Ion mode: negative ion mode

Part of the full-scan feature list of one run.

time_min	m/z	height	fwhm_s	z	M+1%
16.85	169.983	1.1e1	5	-	-
16.85	715.169	9.1e0	8	-	-
16.87	142.885	2.0e1	11	-	-
16.87	325.181	1.7e1	11	-	-
16.87	714.196	1.4e1	7	-	-
16.87	171.876	9.1e0	14	-	-
16.87	486.287	7.1e0	9	-	-
16.87	264.781	5.1e0	10	-	-
16.87	143.898	5.1e0	7	-	-
16.89	384.697	1.8e1	8	-	-
16.89	219.982	1.3e1	13	-	-
16.89	425.111	1.0e1	6	-	-
16.89	1002.251	6.1e0	9	-	-
16.90	715.182	1.0e1	6	-	-
16.92	140.897	6.1e0	16	-	-
16.92	309.171	5.1e0	11	-	-
16.92	668.503	4.1e0	6	-	-
16.94	164.899	1.0e1	7	-	-
16.94	1001.279	8.1e0	7	-	-
16.97	144.884	2.0e1	17	-	-
16.99	325.193	2.3e1	7	-	-
16.99	198.867	1.7e1	12	-	-
16.99	118.928	1.3e1	14	-	-
16.99	789.235	8.8e0	11	-	-
17.00	167.879	2.1e1	6	-	-
17.00	176.843	1.4e1	11	-	-
17.00	197.859	1.1e1	18	-	-
17.00	927.240	9.1e0	10	-	-
17.00	368.985	6.8e0	6	-	-
17.02	169.877	2.1e1	10	-	-
17.02	183.855	6.1e0	9	-	-
17.04	714.185	1.7e1	10	-	-
17.04	159.888	1.4e1	14	-	-
17.06	805.232	8.1e0	6	-	-
17.06	294.180	8.1e0	14	-	-
17.06	265.143	7.7e0	5	-	-
17.06	790.200	5.1e0	7	-	-
17.07	162.891	2.1e1	15	-	-
17.07	202.856	1.5e1	16	-	-
17.09	169.987	1.4e1	11	-	-
17.09	136.892	1.3e1	10	-	-
17.09	218.829	1.2e1	11	-	-
17.11	384.715	1.8e1	6	-	-
17.11	125.931	1.4e1	13	-	-
17.11	234.826	1.1e1	8	-	-
17.14	397.226	2.5e1	27	1	26
17.14	486.284	1.2e1	7	-	-
17.14	236.816	7.1e0	19	-	-
17.14	386.697	4.1e0	8	-	-
17.16	242.815	9.1e0	12	-	-
17.16	158.893	8.2e0	5	-	-
17.16	230.996	6.1e0	5	-	-
17.18	384.706	1.7e1	14	-	-
17.18	144.922	1.7e1	13	-	-
17.18	400.692	6.1e0	11	-	-
17.19	168.988	6.1e0	10	-	-
17.19	137.900	3.0e0	6	-	-
17.19	116.080	3.0e0	13	-	-
17.21	142.887	1.5e1	9	-	-
17.21	283.778	1.1e1	26	-	-
17.21	715.168	1.0e1	13	-	-
17.23	692.527	1.1e1	8	-	-
17.24	714.174	2.0e1	5	-	-
17.24	234.821	1.2e1	16	-	-
17.24	1002.299	8.1e0	11	-	-
17.24	179.015	6.1e0	9	-	-
17.24	183.860	5.1e0	10	-	-
17.26	638.166	7.1e0	10	-	-
17.26	180.871	3.0e0	6	-	-
17.28	486.275	1.0e1	8	-	-
17.28	240.835	3.0e0	6	-	-
17.29	926.213	2.4e1	8	-	-
17.29	125.927	8.4e0	9	-	-
17.29	132.990	4.1e0	7	-	-
17.29	116.080	3.0e0	13	-	-
17.31	219.982	2.2e1	31	-	-
17.33	399.706	1.5e1	13	-	-
17.33	284.787	7.7e0	6	-	-
17.36	144.882	2.5e1	8	-	-
17.36	135.901	1.4e1	16	-	-
17.36	244.803	4.3e0	10	-	-
17.40	169.987	1.5e1	16	-	-
17.41	681.532	2.0e1	6	-	-
17.41	156.895	9.1e0	13	-	-
17.41	789.192	7.1e0	9	-	-
17.41	805.212	7.1e0	19	-	-
17.43	1001.260	1.5e1	14	1	73
17.43	144.926	9.0e0	5	-	-
17.45	167.882	1.3e1	9	-	-
17.46	668.518	8.7e0	9	-	-
17.46	133.920	5.8e0	9	-	-
17.48	178.841	1.5e1	10	-	-
17.50	265.147	1.2e1	7	-	-
17.50	195.851	7.4e0	9	-	-
17.50	309.174	4.1e0	9	-	-
17.50	243.817	4.1e0	9	-	-
17.52	136.898	9.1e0	7	-	-
17.53	118.926	1.2e1	24	-	-
17.57	681.519	8.1e0	9	-	-
17.57	738.578	3.0e0	5	-	-
17.58	162.895	1.7e1	17	-	-
17.58	125.930	1.0e1	7	-	-
17.60	425.103	1.1e1	6	-	-
17.62	219.980	1.6e1	12	-	-
17.62	441.259	1.2e1	15	-	-
17.62	789.201	1.2e1	9	-	-
17.62	309.167	7.6e0	7	-	-
17.62	146.901	5.9e0	10	-	-
17.63	171.873	1.0e1	8	-	-
17.65	501.134	1.5e1	4	-	-
17.65	258.811	1.0e1	10	-	-
17.67	304.780	1.0e1	5	-	-
17.67	311.746	8.1e0	8	-	-
17.69	626.877	1.8e1	7	-	-
17.69	278.988	1.2e1	15	-	-
17.70	401.920	8.1e0	8	-	-
17.74	129.976	2.5e1	7	-	-
17.74	714.179	1.7e1	8	-	-
17.74	157.013	1.3e1	7	-	-
17.75	156.897	1.2e1	5	-	-
17.75	484.874	1.2e1	6	-	-
17.75	130.929	5.3e0	8	-	-
17.86	696.556	1.4e1	12	-	-
17.87	387.790	2.3e1	11	-	-
17.89	412.761	2.0e1	9	-	-
17.89	544.689	2.0e1	6	-	-
17.91	480.719	2.6e1	8	-	-
17.91	186.885	1.4e1	7	-	-
17.91	749.545	1.1e1	6	-	-
17.92	617.692	2.2e1	6	-	-
17.92	136.912	1.5e1	8	-	-
17.94	650.639	2.4e1	6	-	-
17.94	628.651	2.2e1	8	-	-
17.94	629.644	2.2e1	6	-	-
17.94	702.582	2.0e1	9	-	-
17.94	656.655	2.0e1	10	-	-
17.94	246.897	1.8e1	7	-	-
17.96	350.858	2.2e1	12	-	-
17.96	338.864	2.2e1	7	-	-
17.97	610.608	2.2e1	5	-	-
17.99	278.852	2.5e1	9	-	-
17.99	217.819	2.1e1	9	-	-
17.99	605.654	2.1e1	9	-	-
18.01	408.806	2.5e1	7	-	-
18.01	351.788	1.6e1	7	-	-
18.04	142.896	2.0e1	17	-	-
18.04	666.569	1.7e1	8	-	-
18.06	216.829	2.4e1	12	-	-
18.06	148.901	2.3e1	44	-	-
18.06	762.542	1.8e1	9	-	-
18.06	551.593	1.6e1	7	-	-
18.06	331.749	1.5e1	6	-	-
18.08	214.825	2.3e1	7	-	-
18.08	355.714	2.1e1	10	-	-
18.09	142.898	1.6e1	8	-	-
18.11	362.716	2.6e1	9	-	-
18.11	188.887	1.9e1	27	-	-
18.11	603.590	1.9e1	6	-	-
18.13	145.897	2.5e1	17	-	-
18.14	246.808	2.3e1	21	-	-
18.14	245.813	2.1e1	11	-	-
18.16	405.709	2.3e1	15	-	-
18.16	587.575	1.8e1	9	-	-
18.18	520.610	2.3e1	10	-	-
18.18	296.793	1.9e1	13	-	-
18.20	220.830	2.1e1	19	-	-
18.20	446.677	2.0e1	13	-	-
18.20	305.870	1.0e1	15	-	-
18.21	448.670	2.1e1	9	-	-
18.23	404.705	2.4e1	16	-	-
18.23	187.893	1.7e1	8	-	-
18.23	519.594	1.7e1	8	-	-
18.23	366.729	1.2e1	7	-	-
18.25	218.831	2.4e1	12	-	-
18.25	502.620	1.4e1	9	-	-
18.25	232.820	8.8e0	11	-	-
18.26	298.786	2.3e1	6	-	-
18.26	446.769	9.1e0	11	-	-
18.28	392.830	1.7e1	10	-	-
18.28	217.823	1.7e1	9	-	-
18.28	538.714	1.3e1	8	-	-
18.30	137.010	1.8e1	19	-	-
18.30	307.858	1.7e1	4	-	-
18.31	163.890	1.3e1	4	-	-
18.31	522.689	1.1e1	8	-	-
18.33	214.827	1.5e1	14	-	-
18.33	446.769	9.1e0	11	-	-
18.35	261.826	1.5e1	8	-	-
18.35	190.926	1.3e1	11	-	-
18.35	393.829	1.3e1	7	-	-
18.35	425.694	6.1e0	6	-	-
18.37	219.833	1.5e1	24	-	-
18.37	365.719	1.3e1	11	-	-
18.37	599.595	1.2e1	9	-	-
18.38	216.826	1.9e1	8	-	-
18.38	319.756	1.3e1	9	-	-
18.38	596.569	1.2e1	17	-	-
18.40	454.670	1.5e1	7	-	-
18.40	240.865	1.3e1	20	-	-
18.40	192.892	1.1e1	6	-	-
